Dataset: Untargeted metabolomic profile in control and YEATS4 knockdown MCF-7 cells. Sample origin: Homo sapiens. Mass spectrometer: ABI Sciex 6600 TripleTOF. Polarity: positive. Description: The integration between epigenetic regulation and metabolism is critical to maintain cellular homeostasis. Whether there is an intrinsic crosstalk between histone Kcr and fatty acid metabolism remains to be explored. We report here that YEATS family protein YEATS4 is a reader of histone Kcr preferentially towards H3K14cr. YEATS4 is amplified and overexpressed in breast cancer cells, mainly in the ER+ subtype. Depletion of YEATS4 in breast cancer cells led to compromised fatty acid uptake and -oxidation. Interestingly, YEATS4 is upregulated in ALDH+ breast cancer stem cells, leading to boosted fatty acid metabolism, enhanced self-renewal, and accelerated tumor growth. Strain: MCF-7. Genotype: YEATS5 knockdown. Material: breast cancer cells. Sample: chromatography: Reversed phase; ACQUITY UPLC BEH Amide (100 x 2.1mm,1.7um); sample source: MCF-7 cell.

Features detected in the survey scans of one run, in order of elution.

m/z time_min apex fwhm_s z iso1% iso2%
542.352 2.66 2.0e3 8 - - -
457.344 2.66 1.6e3 3 - - -
196.991 2.66 1.6e3 3 - - -
422.355 2.67 5.2e3 3 - - -
725.589 2.67 5.2e3 3 1 54 -
723.574 2.67 3.9e3 4 1 54 -
560.332 2.67 3.2e3 5 - - -
141.143 2.67 2.8e3 4 - - -
100.938 2.67 2.4e3 64 - - -
741.563 2.67 2.0e3 5 - - -
242.069 2.67 1.5e3 2 - - -
101.062 2.67 1.5e3 2 - - -
238.117 2.68 6.4e3 3 - - -
452.328 2.68 5.7e3 4 - - -
312.126 2.68 5.1e3 7 - - -
689.592 2.68 4.4e3 5 - - -
192.108 2.68 3.5e3 4 - - -
113.728 2.68 3.1e3 4 - - -
265.114 2.68 2.9e3 8 - - -
296.080 2.68 2.5e3 6 - - -
389.109 2.68 2.0e3 9 - - -
342.282 2.68 2.0e3 6 - - -
511.377 2.68 1.6e3 5 - - -
200.052 2.68 1.6e3 4 - - -
317.202 2.69 6.7e3 4 1 18 -
542.212 2.69 6.5e3 4 - - -
102.936 2.69 1.6e3 21 - - -
598.410 2.70 1.3e4 3 1 61 -
366.293 2.70 3.8e3 4 - - -
544.207 2.70 3.5e3 6 - - -
646.192 2.70 3.3e3 4 - - -
478.352 2.70 2.7e3 5 - - -
516.329 2.70 2.0e3 4 - - -
612.206 2.70 2.0e3 7 - - -
294.113 2.71 1.3e4 6 - - -
267.121 2.71 9.6e3 3 - - -
481.368 2.71 6.8e3 3 - - -
518.344 2.71 4.0e3 4 - - -
647.188 2.71 3.9e3 5 1 41 -
673.553 2.71 3.2e3 6 - - -
634.505 2.71 2.4e3 5 - - -
313.125 2.71 2.4e3 6 - - -
656.490 2.71 2.3e3 4 - - -
462.161 2.71 2.0e3 4 - - -
406.323 2.71 2.0e3 3 - - -
721.617 2.71 2.0e3 5 - - -
280.108 2.71 1.6e3 2 - - -
444.071 2.71 1.6e3 7 - - -
166.091 2.71 1.6e3 5 - - -
371.097 2.72 1.0e4 7 - - -
373.093 2.72 8.2e3 6 - - -
568.364 2.72 8.0e3 4 1 50 -
293.115 2.72 4.3e3 6 - - -
388.243 2.72 3.8e3 3 - - -
263.104 2.72 3.5e3 5 - - -
250.996 2.72 3.2e3 6 - - -
258.117 2.72 3.0e3 4 - - -
438.318 2.72 2.8e3 8 - - -
168.071 2.72 2.6e3 7 - - -
760.614 2.72 2.3e3 6 1 35 -
145.083 2.72 2.2e3 4 - - -
494.083 2.72 2.1e3 5 - - -
630.475 2.72 2.0e3 3 - - -
654.477 2.72 1.9e3 4 - - -
719.091 2.72 1.9e3 5 - - -
663.479 2.72 1.9e3 9 - - -
361.285 2.72 1.5e3 3 - - -
414.108 2.72 1.5e3 5 - - -
416.103 2.72 1.5e3 2 - - -
608.486 2.72 1.4e3 3 - - -
390.104 2.73 5.3e3 7 1 23 -
570.380 2.73 5.2e3 2 - - -
628.461 2.73 4.7e3 2 - - -
112.053 2.73 4.4e3 6 - - -
102.131 2.73 3.6e3 4 - - -
572.068 2.73 2.7e3 5 - - -
311.128 2.73 2.7e3 4 - - -
450.076 2.73 2.7e3 6 - - -
676.042 2.73 2.1e3 2 - - -
705.556 2.73 2.1e3 4 - - -
391.302 2.73 1.7e3 6 - - -
256.311 2.73 1.4e3 4 - - -
731.572 2.73 1.4e3 9 - - -
502.312 2.74 1.3e4 4 1 39 -
548.394 2.74 8.8e3 4 - - -
546.377 2.74 6.2e3 4 1 31 -
538.408 2.74 5.5e3 4 1 37 -
606.474 2.74 4.4e3 4 1 35 -
497.079 2.74 3.9e3 5 - - -
717.089 2.74 2.9e3 8 - - -
468.088 2.74 2.2e3 8 - - -
444.078 2.74 2.0e3 2 - - -
175.093 2.74 2.0e3 2 - - -
528.327 2.74 1.9e3 6 - - -
503.071 2.74 1.8e3 8 - - -
611.076 2.74 1.7e3 5 - - -
410.282 2.74 1.5e3 4 - - -
419.333 2.74 1.4e3 7 - - -
536.394 2.75 1.0e4 4 1 34 -
626.442 2.75 8.6e3 2 - - -
342.276 2.75 2.9e3 2 - - -
113.037 2.75 2.9e3 8 - - -
452.331 2.76 7.0e3 4 1 29 -
555.415 2.76 2.9e3 4 - - -
454.347 2.76 2.3e3 6 - - -
198.156 2.76 2.0e3 6 - - -
602.369 2.76 1.7e3 3 1 41 -
578.441 2.77 4.4e3 3 1 36 -
339.303 2.77 4.3e3 4 1 25 -
600.357 2.77 4.3e3 4 1 42 -
500.296 2.78 2.0e3 9 1 46 -
274.284 2.78 1.6e3 4 - - -
576.425 2.78 1.6e3 10 - - -
345.234 2.78 1.3e3 4 - - -
393.304 2.79 4.0e3 13 1 28 -
442.369 2.79 1.9e3 5 - - -
204.130 2.80 1.1e4 3 - - -
186.119 2.80 3.1e3 3 - - -
556.364 2.80 2.3e3 5 - - -
86.098 2.80 1.9e3 3 - - -
87.046 2.82 6.7e3 3 - - -
568.363 2.82 4.7e3 3 - - -
574.340 2.83 1.1e4 3 1 34 14
303.185 2.83 9.5e3 3 1 17 -
478.349 2.83 7.3e3 4 1 31 -
503.315 2.83 5.7e3 3 - - -
231.120 2.83 5.0e3 3 1 22 -
414.312 2.83 4.5e3 5 - - -
627.557 2.83 4.0e3 3 1 50 -
649.542 2.83 4.0e3 3 1 45 -
518.345 2.83 3.5e3 4 1 46 -
704.391 2.83 3.5e3 3 1 41 -
651.563 2.83 3.4e3 3 1 54 -
184.080 2.83 2.9e3 9 - - -
554.309 2.83 2.8e3 3 1 47 -
494.838 2.83 2.8e3 3 - - -
130.069 2.83 2.7e3 10 1 16 -
388.244 2.83 2.3e3 4 1 27 -
536.392 2.84 1.1e4 3 1 43 -
623.528 2.84 8.1e3 3 1 47 -
354.157 2.84 7.9e3 4 1 29 -
548.393 2.84 7.2e3 3 - - -
625.542 2.84 6.4e3 4 1 52 -
572.326 2.84 2.7e3 6 1 52 -
492.329 2.84 1.6e3 8 2 73 -
885.584 2.84 1.4e3 3 - - -
902.615 2.84 1.4e3 4 - - -
476.333 2.84 1.3e3 7 - - -
883.570 2.84 1.3e3 3 - - -
534.376 2.84 1.3e3 8 - - -
599.527 2.85 2.8e3 8 - - -
311.269 2.85 2.1e3 3 - - -
166.078 2.86 6.4e3 5 - - -
245.196 2.86 4.8e3 6 - - -
281.106 2.86 1.3e3 5 - - -
376.206 2.87 1.1e4 3 1 22 -
287.152 2.87 6.1e3 3 1 18 -
203.146 2.87 5.3e3 3 - - -
626.356 2.87 1.9e3 3 - - -
506.344 2.87 1.9e3 9 - - -
144.085 2.88 6.6e3 3 - - -
499.078 2.88 4.9e3 8 - - -
713.098 2.88 4.8e3 12 1 12 -
194.088 2.88 3.6e3 3 - - -
605.088 2.88 3.5e3 8 - - -
660.091 2.88 3.5e3 8 - - -
717.094 2.88 2.1e3 8 - - -
91.057 2.88 2.0e3 3 - - -
504.326 2.88 1.9e3 11 - - -
609.084 2.88 1.8e3 8 - - -
464.331 2.88 1.6e3 6 - - -
400.294 2.89 2.6e3 6 - - -
556.361 2.89 2.3e3 3 - - -
552.085 2.89 1.8e3 6 - - -
393.300 2.89 1.7e3 4 - - -
329.164 2.89 1.5e3 4 - - -
470.334 2.90 1.1e4 3 1 14 -
623.529 2.90 5.1e3 3 - - -
176.080 2.90 4.7e3 3 - - -
501.072 2.90 3.8e3 8 - - -
494.836 2.90 2.4e3 3 - - -
450.317 2.90 2.1e3 4 - - -
601.543 2.90 1.7e3 8 1 34 -
444.073 2.90 1.6e3 6 - - -
222.088 2.91 6.8e3 3 - - -
575.527 2.91 6.4e3 4 1 50 -
174.082 2.91 4.9e3 3 - - -
715.094 2.91 4.8e3 12 1 20 -
711.100 2.91 4.4e3 8 - - -
658.094 2.91 4.1e3 16 1 12 -
607.086 2.91 3.7e3 12 - - -
497.079 2.91 3.3e3 7 - - -
662.088 2.91 3.1e3 8 - - -
709.103 2.91 2.7e3 6 - - -
503.072 2.91 2.4e3 7 - - -
446.072 2.91 2.4e3 6 - - -
603.092 2.91 2.0e3 12 - - -
656.096 2.91 1.9e3 11 - - -
495.082 2.91 1.8e3 9 - - -
526.316 2.91 1.5e3 3 - - -
599.533 2.91 1.5e3 4 - - -
664.087 2.91 1.5e3 7 - - -
900.600 2.91 1.4e3 2 1 67 -
837.586 2.91 1.4e3 5 1 43 -
448.067 2.91 1.3e3 9 - - -
416.354 2.92 1.8e3 8 - - -
600.536 2.92 1.5e3 3 - - -
400.298 2.93 3.8e3 6 1 23 -
124.090 2.94 5.6e3 20 - - -
487.128 2.94 4.0e3 3 - - -
493.396 2.94 3.2e3 5 - - -
74.932 2.94 2.5e3 14 - - -
603.559 2.94 1.9e3 8 1 50 -
488.111 2.94 1.6e3 3 - - -
550.515 2.94 1.6e3 8 - - -
109.061 2.95 9.1e3 3 - - -
126.026 2.97 9.1e3 3 - - -
546.309 2.97 3.0e3 3 - - -
491.381 2.97 2.9e3 3 1 29 -
472.114 2.97 2.7e3 3 1 32 18
223.051 2.97 2.4e3 5 - - -
121.043 2.97 2.3e3 2 - - -
224.075 2.97 1.6e3 15 - - -
176.043 2.97 1.4e3 3 - - -
490.310 2.98 6.8e3 3 - - -
164.061 2.98 4.5e3 4 - - -
518.280 2.98 4.5e3 3 1 24 -
462.317 2.98 4.5e3 3 1 31 -
250.997 2.98 4.1e3 12 - - -
180.094 2.98 3.9e3 2 - - -
312.142 2.98 3.6e3 3 - - -
577.543 2.98 3.1e3 3 1 36 -
316.296 2.98 2.8e3 4 1 19 -
245.105 2.98 2.2e3 3 - - -
318.312 2.98 2.1e3 3 - - -
289.169 2.98 1.8e3 3 - - -
852.594 2.98 1.4e3 3 - - -
144.106 2.99 4.8e3 3 - - -
478.312 2.99 4.5e3 3 1 29 -
218.100 2.99 4.3e3 18 - - -
145.080 2.99 4.1e3 18 - - -
266.098 2.99 4.0e3 8 1 17 -
111.058 2.99 3.7e3 39 - - -
208.140 2.99 3.6e3 3 - - -
190.114 2.99 3.1e3 3 - - -
393.302 2.99 1.8e3 7 - - -
228.062 2.99 1.7e3 2 - - -
376.275 2.99 1.6e3 5 1 25 -
285.112 2.99 1.5e3 15 - - -
760.545 2.99 1.5e3 14 1 44 -
72.082 2.99 1.4e3 3 - - -
123.059 3.00 5.7e3 27 - - -
466.311 3.00 4.6e3 9 1 22 -
549.509 3.00 4.1e3 3 - - -
547.495 3.00 2.1e3 3 - - -
247.154 3.01 1.2e4 4 1 15 -
476.294 3.01 7.0e3 3 1 24 -
436.300 3.01 4.9e3 3 1 24 -
188.077 3.01 4.0e3 4 1 13 -
492.262 3.01 3.6e3 3 - - -
210.141 3.01 3.0e3 11 - - -
313.285 3.01 2.0e3 8 1 18 -
386.305 3.01 1.4e3 6 1 29 -
388.321 3.02 2.4e3 6 - - -
217.115 3.02 2.3e3 51 - - -
174.108 3.02 2.2e3 21 - - -
284.110 3.03 1.1e4 12 - - -
112.053 3.03 2.7e3 4 - - -
474.278 3.03 2.6e3 6 1 23 -
490.245 3.03 1.5e3 3 - - -
288.228 3.05 5.9e3 5 1 17 -
130.069 3.05 3.8e3 9 1 13 -
152.061 3.05 2.1e3 4 - - -
440.295 3.05 1.9e3 7 1 26 -
298.126 3.06 2.3e3 3 - - -
320.110 3.06 1.4e3 4 - - -
231.179 3.07 3.6e3 6 1 12 -
144.070 3.08 1.1e4 3 - - -
426.279 3.08 6.8e3 7 1 17 4
150.060 3.08 6.2e3 21 1 9 -
192.075 3.08 4.7e3 3 - - -
230.024 3.08 3.7e3 3 - - -
146.067 3.08 2.9e3 3 - - -
236.042 3.08 2.2e3 3 - - -
133.036 3.08 1.6e3 3 - - -
271.052 3.08 1.4e3 3 - - -
148.047 3.11 5.6e3 4 - - -
167.087 3.12 3.5e3 40 - - -
266.119 3.12 2.2e3 17 - - -
286.211 3.12 1.5e3 6 1 20 -
152.075 3.13 4.0e3 4 1 9 -
254.127 3.13 1.9e3 5 1 29 -
262.991 3.14 3.1e3 34 1 7 -
360.288 3.14 1.9e3 5 1 27 -
249.136 3.14 1.6e3 4 - - -
295.177 3.14 1.4e3 4 1 16 -
237.205 3.14 1.3e3 36 - - -
89.045 3.16 2.5e3 4 - - -
358.274 3.16 2.2e3 5 1 23 -
169.139 3.18 1.6e3 56 - - -
159.038 3.19 1.6e3 15 - - -
297.135 3.21 2.4e3 4 - - -
112.053 3.22 1.2e4 4 - - -
274.212 3.22 7.0e3 5 - - -
250.089 3.22 2.3e3 4 - - -
228.106 3.22 2.2e3 4 - - -
455.207 3.22 2.0e3 3 1 26 -
447.244 3.24 4.2e3 4 1 22 -
469.230 3.24 1.8e3 4 - - -
254.111 3.27 3.5e3 4 - - -
393.302 3.27 2.2e3 3 - - -
376.275 3.27 2.1e3 3 - - -
159.002 3.27 1.7e3 6 - - -
402.222 3.27 1.3e3 4 - - -
377.161 3.29 3.5e3 4 1 24 -
107.052 3.31 2.2e3 10 - - -
120.084 3.33 5.0e3 4 - - -
333.096 3.33 4.8e3 3 1 14 8
340.201 3.33 3.8e3 4 - - -
277.128 3.33 2.3e3 4 - - -
259.118 3.33 1.5e3 4 - - -
124.028 3.34 6.6e3 17 - - -
272.195 3.34 2.0e3 5 - - -
332.257 3.35 4.6e3 4 1 18 -
233.137 3.35 2.1e3 5 - - -
245.068 3.38 2.0e3 6 1 16 -
159.033 3.39 8.7e3 5 1 8 -
302.208 3.39 7.0e3 3 1 17 -
537.190 3.39 5.6e3 3 1 24 -
119.039 3.39 3.5e3 7 - - -
404.159 3.39 2.6e3 6 1 26 -
110.038 3.39 2.4e3 4 - - -
314.157 3.39 2.1e3 3 1 22 -
330.240 3.39 1.8e3 5 1 30 -
201.119 3.39 1.8e3 3 - - -
635.162 3.39 1.6e3 3 1 41 -
127.101 3.40 1.4e4 5 1 6 -
575.148 3.40 9.2e3 4 1 27 12
367.070 3.40 8.0e3 4 1 18 3
328.153 3.40 6.0e3 6 - - -
395.193 3.40 4.0e3 5 1 25 -
357.201 3.40 2.6e3 5 1 20 -
566.286 3.40 1.7e3 3 - - -
180.107 3.43 2.8e3 3 - - -
338.981 3.45 6.8e3 29 - - -
83.000 3.45 2.3e3 6 - - -
180.985 3.46 4.4e3 35 - - -
240.996 3.47 5.9e3 26 1 22 -
243.143 3.47 2.5e3 3 - - -
314.104 3.47 2.0e3 4 - - -
442.137 3.48 4.7e3 4 1 16 -
129.105 3.48 2.5e3 7 - - -
323.003 3.48 1.8e3 27 - - -
250.035 3.50 8.7e3 4 - - -
627.212 3.50 4.7e3 3 - - -
110.038 3.50 4.3e3 4 - - -
298.002 3.50 1.5e3 24 - - -
303.118 3.52 2.9e3 4 - - -
296.161 3.52 2.3e3 4 1 18 -
207.120 3.53 1.3e4 4 - - -
158.159 3.53 2.5e3 4 - - -
398.992 3.53 1.3e3 24 - - -
170.123 3.54 8.0e3 4 - - -
210.117 3.54 7.5e3 4 1 11 -
146.032 3.54 6.4e3 4 - - -
258.180 3.54 4.7e3 4 1 15 -
414.971 3.54 3.6e3 25 - - -
188.134 3.54 3.3e3 4 - - -
142.127 3.54 2.4e3 4 - - -
141.044 3.54 1.5e3 32 - - -
753.482 3.54 1.3e3 4 1 46 -
124.028 3.55 7.2e3 7 - - -
524.319 3.55 5.9e3 10 1 30 -
134.031 3.55 5.6e3 5 - - -
214.962 3.55 4.5e3 26 - - -
157.022 3.55 4.0e3 33 - - -
88.024 3.55 2.7e3 6 - - -
102.971 3.55 1.6e3 27 - - -
160.081 3.58 8.0e3 3 1 14 -
286.986 3.58 7.1e3 4 - - -
177.108 3.58 1.3e3 4 - - -
284.110 3.59 3.9e3 10 - - -
237.132 3.59 2.8e3 3 - - -
223.115 3.59 2.6e3 4 - - -
666.462 3.59 1.6e3 3 1 36 -
166.092 3.59 1.6e3 4 - - -
272.196 3.60 1.3e4 4 - - -
266.099 3.60 6.2e3 8 1 15 -
235.102 3.60 3.1e3 6 1 12 -
247.103 3.60 3.1e3 12 - - -
148.065 3.60 3.0e3 4 - - -
385.290 3.60 1.9e3 4 1 33 -
645.331 3.60 1.4e3 4 1 41 -
347.010 3.61 7.5e3 9 - - -
191.055 3.61 5.1e3 3 - - -
187.034 3.61 3.4e3 3 - - -
217.091 3.61 2.8e3 4 - - -
154.040 3.61 2.0e3 3 - - -
220.116 3.61 2.0e3 23 - - -
144.070 3.61 1.7e3 4 - - -
